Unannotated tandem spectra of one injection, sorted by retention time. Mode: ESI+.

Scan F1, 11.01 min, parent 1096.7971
307.2633:100.0
308.2673:20.2
263.2368:17.2
133.0862:15.6
1009.5745:12.9
245.2263:10.8
177.1128:8.0
658.4205:8.0
1010.5814:6.3
281.2479:6.2

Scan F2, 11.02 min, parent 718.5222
307.2618:100.0
133.0854:25.8
559.3481:20.6
308.2697:18.2
245.2268:17.9
195.1243:16.6
263.2398:16.5
559.8489:14.0
89.0609:13.6
699.4653:11.7

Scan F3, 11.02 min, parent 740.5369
307.2637:100.0
263.2385:20.0
133.0873:17.4
308.2666:15.7
245.2256:11.5
166.0907:9.1
144.0765:8.8
89.0611:7.9
177.1121:7.4
221.1388:6.9

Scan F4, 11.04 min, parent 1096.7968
307.2629:100.0
308.2667:21.4
263.2365:18.7
133.0861:14.0
1009.5769:12.9
658.4200:9.9
245.2259:9.2
177.1122:8.5
658.9205:6.2
281.2480:5.7

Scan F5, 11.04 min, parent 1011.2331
307.2626:100.0
1011.2243:60.6
308.2668:25.3
263.2375:17.2
133.0869:15.5
283.1769:9.9
239.1477:8.1
245.2233:6.8
309.2761:6.3
327.2018:6.0

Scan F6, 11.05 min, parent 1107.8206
307.2627:100.0
308.2656:20.7
263.2366:16.7
133.0860:12.3
177.1114:8.2
1053.6040:7.3
245.2256:6.7
309.2741:4.3
281.2480:4.1
264.2392:3.9

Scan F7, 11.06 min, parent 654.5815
654.5829:100.0
637.5783:64.6
454.3666:64.2
638.5820:36.3
371.2810:21.5
455.3695:16.8
201.0923:16.0
444.3579:9.9
372.2852:9.3
426.3474:9.1

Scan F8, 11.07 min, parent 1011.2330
307.2632:100.0
1011.2238:66.2
308.2666:24.7
133.0862:19.7
263.2370:18.2
177.1123:9.8
283.1735:8.5
239.1501:6.7
89.0618:6.6
245.2261:5.4

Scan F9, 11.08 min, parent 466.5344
466.5351:100.0
201.0893:9.3

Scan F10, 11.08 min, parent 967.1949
307.2629:100.0
967.1940:55.7
308.2663:23.8
263.2369:21.2
133.0851:13.9
701.3928:10.8
245.2255:10.1
165.0909:9.9
191.1402:8.9
309.2754:8.6

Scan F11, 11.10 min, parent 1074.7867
307.2632:100.0
308.2660:21.6
263.2372:17.9
133.0863:13.4
965.5506:9.7
245.2255:9.1
177.1122:8.9
636.4050:7.7
281.2477:7.2
195.1229:6.9

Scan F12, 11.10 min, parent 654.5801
654.5822:100.0
454.3675:67.1
637.5749:46.6
638.5820:31.2
455.3716:21.6
371.2737:9.6
372.2881:8.5
202.1014:7.6
426.3533:7.5
201.0906:6.7

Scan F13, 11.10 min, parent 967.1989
307.2628:100.0
967.1978:59.5
263.2363:22.7
308.2663:20.6
701.3909:14.9
133.0869:13.9
309.2753:9.6
245.2245:8.0
165.0924:7.0
965.3099:5.8

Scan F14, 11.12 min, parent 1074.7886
307.2628:100.0
308.2661:20.9
263.2361:18.9
133.0858:12.4
965.5450:11.0
245.2262:9.9
177.1128:8.3
636.4055:6.5
281.2472:6.3
195.1239:5.0

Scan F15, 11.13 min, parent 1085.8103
307.2626:100.0
308.2663:24.6
263.2370:20.6
133.0857:12.3
1009.5720:9.7
177.1124:9.1
245.2267:8.2
1010.5767:5.2
281.2452:5.2
195.1221:4.6

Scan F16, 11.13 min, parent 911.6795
307.2629:100.0
263.2362:29.0
657.3646:18.7
308.2661:17.8
309.2771:17.7
613.3390:15.0
133.0858:12.9
245.2264:12.8
165.0912:8.0
177.1102:7.2

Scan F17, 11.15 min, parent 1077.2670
1077.2631:100.0
307.2625:89.9
308.2658:19.1
263.2370:15.3
965.5505:13.0
133.0864:12.1
245.2258:8.5
636.4051:6.9
177.1120:5.8
966.5569:5.5

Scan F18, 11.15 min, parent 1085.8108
307.2631:100.0
308.2655:23.0
263.2357:15.4
133.0863:10.6
1009.5756:9.4
245.2259:7.2
177.1128:6.0
166.0909:5.9
89.0612:5.1
281.2480:4.9

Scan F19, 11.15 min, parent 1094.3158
307.2629:100.0
263.2369:21.4
308.2661:18.7
1009.5767:16.1
658.4196:12.8
133.0862:10.1
245.2257:9.5
658.9193:8.8
177.1121:7.7
1010.5773:7.6

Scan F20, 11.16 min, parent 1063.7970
307.2625:100.0
308.2668:21.8
263.2365:19.6
195.1238:12.3
245.2260:11.0
133.0864:10.6
965.5494:9.2
1061.2513:9.2
177.1128:7.6
1060.7461:6.9

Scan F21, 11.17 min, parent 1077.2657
1077.2655:100.0
307.2635:79.3
308.2663:16.7
263.2377:13.7
965.5500:12.3
133.0864:9.6
245.2272:8.2
636.4072:6.1
177.1129:5.6
281.2477:4.8

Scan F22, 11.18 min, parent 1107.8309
307.2631:100.0
308.2665:19.8
263.2361:15.0
133.0852:12.5
177.1129:8.7
1053.5958:5.6
245.2254:5.4
281.2472:4.6
221.1391:4.5
1105.2692:4.1

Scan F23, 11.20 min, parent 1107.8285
307.2631:100.0
308.2676:18.9
263.2366:16.4
133.0859:12.1
245.2272:8.2
177.1129:5.3
309.2760:5.0
89.0610:5.0
1053.6008:4.5
1105.2736:4.1

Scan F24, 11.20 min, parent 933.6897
307.2629:100.0
263.2370:29.4
308.2665:21.9
502.4268:21.3
657.3640:17.9
165.0904:14.2
701.3915:13.4
245.2252:12.8
133.0873:10.8
930.7836:10.5

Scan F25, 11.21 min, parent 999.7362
307.2627:100.0
308.2671:25.3
133.0867:20.9
263.2366:13.6
283.1738:10.1
239.1506:7.6
89.0612:7.0
245.2242:6.8
309.2737:6.2
177.1116:5.1

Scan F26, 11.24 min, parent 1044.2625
307.2629:100.0
308.2664:23.4
133.0867:15.6
263.2368:15.4
195.1234:11.2
239.1505:10.8
177.1115:8.5
245.2245:7.1
89.0608:6.2
281.2460:5.7

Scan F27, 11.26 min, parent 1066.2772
307.2629:100.0
263.2365:20.5
308.2666:17.8
133.0858:13.3
965.5446:12.6
245.2275:10.5
195.1234:6.2
966.5566:5.8
309.2740:5.8
177.1127:5.7

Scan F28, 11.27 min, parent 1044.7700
307.2631:100.0
263.2365:17.9
308.2677:15.8
133.0848:12.3
195.1224:11.8
245.2276:11.0
177.1119:8.1
921.5237:6.0
89.0605:5.9
239.1508:4.9

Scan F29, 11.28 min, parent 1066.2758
307.2630:100.0
308.2662:21.3
263.2371:19.6
965.5545:11.6
133.0862:11.6
245.2260:10.0
177.1122:8.0
195.1223:6.5
281.2464:6.1
89.0605:5.0

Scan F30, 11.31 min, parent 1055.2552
1055.2485:100.0
307.2628:77.2
263.2366:16.0
308.2667:15.9
133.0861:11.9
921.5223:10.6
245.2259:9.9
195.1237:6.3
177.1135:5.5
745.4173:5.4

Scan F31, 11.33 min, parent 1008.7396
307.2625:100.0
308.2653:17.1
263.2369:16.1
133.0858:14.2
239.1475:11.5
245.2259:8.9
195.1226:7.2
177.1122:6.4
283.1715:5.6
309.2694:5.4

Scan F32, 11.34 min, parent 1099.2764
1099.2755:100.0
307.2629:52.8
308.2663:11.5
1009.5749:10.9
263.2363:10.3
658.4196:7.0
133.0867:5.5
658.9198:5.4
245.2258:5.3
166.0900:4.4

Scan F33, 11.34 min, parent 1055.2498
1055.2493:100.0
307.2626:69.0
308.2653:17.5
263.2366:16.3
921.5204:10.6
133.0863:9.2
245.2255:6.9
177.1111:6.1
614.3950:5.7
195.1227:5.3

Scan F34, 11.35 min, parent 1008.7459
307.2627:100.0
133.0866:23.8
308.2637:21.0
263.2364:19.8
283.1738:13.1
239.1469:11.9
177.1127:10.3
245.2227:9.8
89.0590:7.8
195.1243:6.6

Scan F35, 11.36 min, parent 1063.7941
307.2621:100.0
263.2367:19.9
308.2672:18.2
965.5491:13.7
133.0862:9.8
245.2263:6.9
177.1123:6.0
89.0610:4.5
281.2465:4.4
1060.7477:4.4

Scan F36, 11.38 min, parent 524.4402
165.0907:100.0
191.1391:97.7
166.0943:12.6
192.1435:10.1
88.0754:5.5
522.6020:5.5
148.0960:4.7
205.1224:3.8
167.0988:2.7
193.1459:2.6

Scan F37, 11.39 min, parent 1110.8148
307.2628:100.0
308.2647:22.5
263.2366:20.3
133.0851:15.0
1107.2644:9.8
1107.7649:9.7
309.2775:7.5
177.1115:6.6
1106.7500:5.7
245.2254:5.0

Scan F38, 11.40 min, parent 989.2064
307.2631:100.0
989.2090:70.8
308.2652:24.9
133.0859:24.1
245.2254:13.4
263.2375:10.9
283.1755:7.9
327.1986:6.6
309.2768:5.7
177.1121:5.2

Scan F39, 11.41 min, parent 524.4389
191.1388:100.0
165.0909:93.5
166.0934:12.6
192.1431:9.1
137.0977:7.0
522.5958:6.0
205.1224:5.7
88.0785:4.4
148.0967:4.1
100.0784:3.0

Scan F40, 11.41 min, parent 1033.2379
1033.2366:100.0
307.2629:68.2
263.2365:15.9
308.2668:14.5
133.0852:10.5
239.1489:8.0
877.5006:7.7
195.1222:7.0
245.2276:6.4
701.3900:6.0

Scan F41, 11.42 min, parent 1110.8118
307.2628:100.0
308.2668:26.4
133.0866:17.1
263.2365:16.2
1107.2600:12.3
177.1125:9.3
1107.7588:8.8
309.2746:7.4
245.2280:7.0
1108.2688:6.9

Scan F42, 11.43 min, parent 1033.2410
1033.2379:100.0
307.2629:69.3
308.2652:17.2
263.2365:15.2
133.0870:13.5
245.2262:9.2
877.4992:7.1
239.1498:6.4
177.1131:5.8
195.1220:5.7

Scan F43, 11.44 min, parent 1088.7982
307.2627:100.0
308.2671:24.0
263.2371:17.4
133.0865:14.1
1085.2499:11.0
245.2261:9.5
1009.5731:9.1
177.1118:7.2
1085.7462:6.5
309.2728:6.1

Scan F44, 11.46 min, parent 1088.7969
307.2637:100.0
308.2653:19.4
263.2368:16.1
1085.2504:12.7
133.0865:12.5
177.1117:10.0
1009.5785:8.0
245.2257:7.2
1085.7539:7.2
351.2931:6.4

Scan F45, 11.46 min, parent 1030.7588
307.2627:100.0
133.0865:19.4
263.2374:18.9
308.2660:16.8
877.4965:11.9
245.2261:10.3
177.1121:7.6
195.1222:7.6
179.1435:5.5
592.3771:5.2

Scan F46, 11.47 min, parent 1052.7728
307.2627:100.0
263.2368:23.8
308.2669:22.3
921.5223:20.6
133.0870:13.3
245.2260:12.9
177.1138:10.2
614.3923:8.8
922.5215:8.2
614.8968:8.0

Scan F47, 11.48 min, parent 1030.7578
307.2626:100.0
308.2658:27.2
263.2365:22.6
133.0863:17.3
245.2252:15.2
195.1234:11.1
877.4953:10.5
239.1476:6.7
177.1131:6.6
281.2478:6.1

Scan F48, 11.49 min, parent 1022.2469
307.2618:100.0
308.2664:24.0
263.2358:15.6
245.2248:11.0
239.1467:10.4
133.0869:10.2
195.1232:8.4
177.1119:6.2
877.4925:5.9
701.3916:5.6

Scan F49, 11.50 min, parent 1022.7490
307.2629:100.0
308.2661:23.0
263.2343:18.1
245.2267:11.6
133.0846:10.8
195.1228:10.5
877.4965:9.6
177.1125:9.1
309.2709:7.2
283.1756:5.5

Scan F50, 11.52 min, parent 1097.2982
307.2630:100.0
308.2659:23.0
263.2370:21.6
1009.5734:13.1
245.2268:10.5
133.0874:9.1
177.1113:7.4
658.4211:6.8
658.9210:6.2
144.0747:5.9

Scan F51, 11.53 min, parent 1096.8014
307.2632:100.0
308.2668:21.3
263.2372:18.5
1009.5791:14.5
133.0867:13.6
245.2261:11.2
309.2687:9.1
188.1037:8.6
658.4209:7.9
144.0763:7.7

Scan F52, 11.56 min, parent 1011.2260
1011.2255:100.0
307.2629:69.8
263.2354:14.2
308.2668:11.2
245.2251:9.3
133.0853:8.7
239.1481:8.7
177.1113:7.1
195.1231:4.8
613.3343:3.5

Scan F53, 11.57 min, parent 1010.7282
1010.7221:100.0
307.2626:81.9
263.2383:19.5
308.2640:17.9
133.0864:13.4
613.3420:9.9
177.1119:9.3
239.1483:7.7
245.2281:7.2
195.1213:7.1

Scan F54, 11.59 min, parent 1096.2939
307.2625:100.0
308.2673:26.7
263.2388:18.9
1009.5703:13.7
245.2277:12.3
921.5351:9.5
281.2483:9.0
133.0852:8.5
658.4213:7.3
177.1146:7.1

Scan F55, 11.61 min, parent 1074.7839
307.2634:100.0
263.2384:23.6
308.2651:22.4
965.5500:20.4
636.4082:14.5
133.0868:12.3
966.5580:12.2
245.2253:10.1
166.0888:7.8
636.9112:7.7

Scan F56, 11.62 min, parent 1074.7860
307.2639:100.0
965.5496:22.5
308.2672:21.1
263.2367:18.7
245.2273:13.4
133.0864:11.6
636.4084:9.1
166.0897:6.8
281.2471:6.6
966.5513:6.5

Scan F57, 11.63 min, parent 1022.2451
307.2632:100.0
308.2669:25.6
263.2347:22.4
877.4981:15.2
133.0860:11.6
281.2439:10.8
245.2264:10.2
878.4914:9.5
177.1115:8.1
701.3864:7.8

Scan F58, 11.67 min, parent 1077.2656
1077.2646:100.0
307.2628:49.4
263.2372:11.4
308.2648:10.9
965.5516:8.4
245.2260:6.5
966.5567:5.1
636.4074:4.9
281.2445:4.0
133.0865:3.9

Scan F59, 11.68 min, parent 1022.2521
307.2627:100.0
308.2652:29.2
263.2380:26.7
877.4953:18.2
133.0859:15.2
245.2265:13.5
878.5016:8.5
246.2273:6.9
193.1613:6.5
592.3857:6.1

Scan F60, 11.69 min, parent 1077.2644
1077.2629:100.0
307.2628:48.4
263.2369:11.2
308.2649:9.0
965.5486:8.3
245.2265:6.2
133.0852:5.3
636.4020:5.2
636.9086:4.7
966.5496:4.0

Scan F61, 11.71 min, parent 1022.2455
307.2614:100.0
263.2347:21.9
877.4975:19.4
308.2647:17.1
245.2253:14.4
878.4973:12.4
133.0868:9.7
921.5256:6.6
188.1030:6.4
177.1115:6.4

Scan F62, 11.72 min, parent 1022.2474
307.2630:100.0
877.4988:26.2
263.2352:21.2
308.2652:17.8
245.2246:12.3
878.4940:10.3
133.0865:8.6
166.0898:7.0
177.1131:6.4
592.3794:6.1

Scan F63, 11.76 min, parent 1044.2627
307.2621:100.0
263.2357:22.2
308.2659:20.6
921.5234:14.2
133.0874:12.7
245.2276:9.3
922.5269:7.2
188.1036:6.8
177.1138:6.5
281.2488:6.2

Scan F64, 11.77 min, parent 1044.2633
307.2632:100.0
308.2670:29.8
263.2361:18.4
921.5231:16.7
245.2250:14.7
1041.2341:12.3
133.0857:10.3
922.5223:7.2
97.1020:6.1
281.2479:5.9

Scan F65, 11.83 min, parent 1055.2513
1055.2499:100.0
307.2633:43.5
308.2678:12.6
263.2371:9.3
921.5158:9.0
614.3930:4.6
281.2472:4.4
245.2260:4.3
922.5235:4.1
614.8943:3.5

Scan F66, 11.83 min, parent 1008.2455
307.2630:100.0
263.2370:24.1
308.2681:22.2
833.4727:21.3
245.2255:13.9
133.0860:13.5
177.1113:10.0
570.3674:6.5
570.8738:5.9
834.4744:5.2

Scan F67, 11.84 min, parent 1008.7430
307.2622:100.0
308.2649:18.6
263.2355:17.9
833.4739:17.1
133.0864:16.2
177.1101:10.6
245.2251:9.8
834.4723:7.6
89.0613:6.5
570.3652:6.3

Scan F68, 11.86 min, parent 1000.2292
307.2635:100.0
833.4710:28.3
263.2362:26.5
308.2645:26.2
245.2272:17.1
133.0883:13.0
701.3961:12.8
834.4686:10.2
166.0903:10.2
828.5163:9.7

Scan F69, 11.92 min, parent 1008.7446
307.2628:100.0
263.2360:30.6
833.4655:24.6
308.2658:17.1
570.8727:11.3
133.0855:11.2
570.3679:10.4
245.2250:9.8
281.2465:9.5
177.1114:9.4

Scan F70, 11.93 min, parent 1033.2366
1033.2400:100.0
307.2620:34.8
877.4977:11.9
308.2675:9.8
263.2367:8.8
592.3763:5.4
878.5079:5.4
245.2257:4.2
592.8806:3.5
166.0919:3.3

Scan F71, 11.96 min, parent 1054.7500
1054.7485:100.0
307.2636:58.7
263.2369:14.7
308.2668:13.7
921.5248:13.7
245.2271:13.5
833.4744:11.1
133.0844:8.6
166.0916:5.0
922.5547:4.6

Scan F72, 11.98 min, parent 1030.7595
307.2624:100.0
877.4962:40.8
263.2356:29.5
308.2660:20.0
878.4970:11.9
245.2272:10.8
281.2457:10.1
592.3798:9.3
166.0896:9.1
179.1426:6.8

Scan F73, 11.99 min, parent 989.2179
989.2133:100.0
307.2628:70.0
308.2663:18.7
789.4476:11.7
263.2361:11.6
133.0868:11.4
245.2252:9.5
309.2684:6.3
613.3400:5.3
790.4436:5.1

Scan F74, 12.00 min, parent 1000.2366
307.2629:100.0
833.4681:30.5
263.2351:21.8
308.2679:19.0
245.2284:16.4
834.4782:13.5
570.3737:7.5
193.1564:7.5
264.2401:7.5
701.3967:7.3

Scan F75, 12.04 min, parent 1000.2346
307.2632:100.0
833.4706:24.1
263.2345:22.4
308.2637:20.0
834.4696:14.8
245.2261:10.3
177.1125:8.1
97.1042:8.0
570.3644:7.2
133.0849:6.1

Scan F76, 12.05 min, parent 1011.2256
1011.2225:100.0
307.2625:35.3
833.4705:15.5
263.2363:11.0
308.2656:8.1
245.2267:4.6
570.3631:4.3
834.4763:4.0
701.3984:3.8
281.2450:3.1

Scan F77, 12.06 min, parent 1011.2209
1011.2237:100.0
307.2638:39.0
833.4733:11.8
263.2368:11.3
308.2648:9.5
245.2264:7.0
834.4723:5.1
721.4815:3.7
281.2454:3.6
166.0900:3.2

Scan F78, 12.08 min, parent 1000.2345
307.2628:100.0
263.2364:35.7
833.4666:29.4
308.2674:28.2
834.4744:14.7
245.2237:14.3
570.3682:9.4
133.0872:9.1
177.1102:9.1
179.1450:8.9

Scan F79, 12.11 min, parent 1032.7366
1032.7362:100.0
307.2637:71.4
308.2645:18.2
263.2383:17.1
877.4896:13.6
245.2260:9.0
592.8896:8.8
789.4457:8.0
281.2447:7.1
592.3784:6.2

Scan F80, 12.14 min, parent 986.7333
307.2630:100.0
789.4415:35.4
263.2382:32.8
308.2662:28.5
133.0860:21.0
245.2287:13.2
790.4572:11.5
548.8543:11.3
281.2514:9.3
833.4775:9.3

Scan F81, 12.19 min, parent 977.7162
307.2626:100.0
789.4389:31.9
263.2377:25.2
245.2269:21.3
133.0851:15.9
790.4500:11.8
308.2652:11.0
166.0908:7.7
548.3532:7.3
144.0763:7.1

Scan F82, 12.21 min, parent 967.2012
967.1989:100.0
307.2634:64.8
308.2690:28.5
263.2382:17.5
745.4213:17.2
133.0883:14.8
245.2273:12.8
165.0921:12.6
177.1119:10.2
789.4563:7.8

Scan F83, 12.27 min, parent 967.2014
967.1966:100.0
307.2647:49.0
745.4165:18.2
308.2681:17.9
263.2348:14.6
133.0856:11.7
165.0880:10.2
191.1406:9.5
309.2692:8.2
245.2244:7.6

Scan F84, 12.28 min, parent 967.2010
967.2011:100.0
307.2653:64.8
308.2681:16.1
191.1407:13.0
165.0912:13.0
245.2259:12.9
745.4177:12.0
263.2369:11.0
133.0879:7.5
746.4294:6.2

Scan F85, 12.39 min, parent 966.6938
966.6965:100.0
307.2622:32.5
745.4248:16.0
263.2365:13.1
308.2677:10.2
165.0905:8.1
245.2251:8.1
526.3459:7.1
133.0867:7.0
191.1355:6.8

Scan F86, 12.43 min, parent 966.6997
966.6978:100.0
307.2629:58.0
745.4162:24.6
263.2351:22.2
245.2240:10.6
746.4155:9.0
308.2665:8.9
133.0849:7.2
601.4811:7.0
165.0928:6.9

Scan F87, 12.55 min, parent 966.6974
966.6943:100.0
307.2625:39.9
165.0910:21.5
745.4198:19.7
191.1395:14.2
789.4541:10.1
263.2353:9.9
817.5706:9.2
245.2274:7.3
526.3408:7.1

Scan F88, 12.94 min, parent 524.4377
165.0914:100.0
191.1386:99.7
192.1420:12.0
166.0902:6.3
522.5859:5.3

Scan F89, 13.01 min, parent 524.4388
191.1387:100.0
165.0915:92.4
166.0942:12.8
205.1243:8.7
192.1430:7.3
522.5933:5.6
88.0779:4.9
148.0943:4.6
137.0982:2.5
429.3690:2.5

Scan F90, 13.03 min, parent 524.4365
165.0908:100.0
191.1391:95.8
166.0945:13.5
192.1417:11.2
88.0769:5.2
205.1205:5.1
522.6014:4.3
137.0964:3.8
148.0981:3.4

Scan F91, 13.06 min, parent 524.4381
165.0908:100.0
191.1389:98.3
166.0945:12.1
192.1413:9.2
88.0769:6.6
522.5963:4.7
148.0988:3.1
205.1221:3.1

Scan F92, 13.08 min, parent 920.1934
307.2628:100.0
657.3665:49.6
263.2365:35.7
701.3928:34.0
245.2265:19.2
308.2659:17.7
658.3708:15.3
601.4839:14.1
702.3909:12.6
774.0446:12.0

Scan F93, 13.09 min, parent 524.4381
165.0909:100.0
191.1391:92.3
166.0946:12.2
192.1417:9.2
522.5986:4.6
88.0765:3.8
148.0966:3.5
205.1223:3.5
137.0959:2.3

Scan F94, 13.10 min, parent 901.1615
901.1594:100.0
307.2634:29.6
657.3663:8.1
308.2666:7.3
165.0909:7.3
263.2371:7.3
613.3411:6.5
245.2267:5.4
601.4801:3.8
321.2419:3.6

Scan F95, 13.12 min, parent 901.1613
901.1597:100.0
307.2634:31.7
657.3672:9.4
613.3412:8.0
308.2658:7.5
263.2371:7.3
165.0914:6.8
245.2265:4.9
601.4786:4.6
321.2407:4.3

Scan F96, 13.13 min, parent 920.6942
307.2629:100.0
657.3681:45.8
701.3942:35.6
263.2372:31.9
308.2662:20.8
245.2267:18.6
601.4813:15.8
658.3700:15.4
321.2408:13.8
774.0490:13.3

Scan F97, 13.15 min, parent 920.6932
307.2633:100.0
657.3667:38.1
263.2371:29.8
701.3942:26.6
308.2669:20.8
245.2258:14.7
658.3696:12.5
133.0855:8.6
601.4810:7.4
702.3970:7.3

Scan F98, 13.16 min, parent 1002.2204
307.2631:100.0
308.2658:21.5
1002.2203:17.7
263.2364:16.6
133.0867:10.9
245.2262:9.6
1000.3371:7.0
999.9999:6.4
309.2743:5.9
177.1115:5.5

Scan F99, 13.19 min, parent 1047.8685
191.1393:100.0
619.5051:21.6
307.2632:12.7
192.1409:8.7
620.5088:8.3
133.0863:2.7
308.2659:2.6

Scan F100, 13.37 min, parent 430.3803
165.0914:100.0
430.3792:21.1
164.0837:16.3
166.0939:12.3
205.1232:7.5
136.0857:5.6
137.0959:4.2
203.1040:2.5

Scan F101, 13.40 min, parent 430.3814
165.0904:100.0
164.0841:23.3
430.3823:19.4
166.0952:11.8
137.0928:5.2
205.1244:4.4
136.0887:3.8
177.0921:3.0
109.1018:2.4
206.1313:2.3

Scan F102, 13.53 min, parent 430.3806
165.0909:100.0
164.0831:14.1
430.3795:13.2
166.0949:7.7
205.1175:5.9
137.0983:5.3
165.0545:3.7
121.0648:3.5
164.9922:3.3
195.0888:2.2

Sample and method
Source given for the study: food metagenome
Instrument: maXis
Study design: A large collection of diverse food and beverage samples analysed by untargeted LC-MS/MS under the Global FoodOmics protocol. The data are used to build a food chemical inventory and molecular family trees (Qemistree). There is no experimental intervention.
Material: Yerba Mate Traditional
Method: dilution 1x
Title: GFOP - subsets - Qemistree
